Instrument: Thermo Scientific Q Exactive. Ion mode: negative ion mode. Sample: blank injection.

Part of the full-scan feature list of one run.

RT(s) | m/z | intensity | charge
63 | 118.918 | 9.8e5 | -
63 | 91.022 | 3.4e5 | -
65 | 134.895 | 7.1e5 | -
65 | 136.892 | 2.3e5 | -
65 | 160.935 | 3.3e5 | -
66 | 598.130 | 4.5e5 | 1
66 | 524.111 | 4.3e5 | -
66 | 746.168 | 3.3e5 | 1
66 | 820.186 | 2.1e5 | 1
66 | 468.941 | 2.0e5 | -
67 | 91.022 | 2.9e6 | -
67 | 489.277 | 1.8e6 | 1
67 | 695.312 | 4.2e5 | 1
67 | 672.149 | 3.7e5 | 1
67 | 507.085 | 2.6e5 | -
67 | 470.938 | 2.3e5 | -
67 | 484.954 | 2.0e5 | -
67 | 454.925 | 1.8e5 | -
67 | 165.041 | 3.8e7 | 1
67 | 149.009 | 5.5e6 | 1
67 | 387.097 | 2.6e6 | 1
67 | 445.353 | 1.9e6 | 1
67 | 473.282 | 1.0e6 | 1
67 | 521.082 | 6.5e5 | 1
67 | 595.156 | 3.8e5 | 1
67 | 443.247 | 3.7e5 | 1
67 | 418.598 | 3.6e5 | -
67 | 521.137 | 2.8e5 | -
67 | 669.174 | 2.7e5 | 1
67 | 265.075 | 2.7e5 | -
67 | 743.193 | 2.6e5 | 1
67 | 226.061 | 2.1e5 | -
67 | 401.291 | 2.0e5 | -
67 | 91.957 | 2.0e5 | -
67 | 431.337 | 1.8e5 | -
68 | 417.322 | 3.4e8 | 1
68 | 313.078 | 3.3e7 | 1
68 | 393.277 | 1.2e7 | 1
68 | 420.296 | 7.3e6 | 1
68 | 314.078 | 6.4e6 | 1
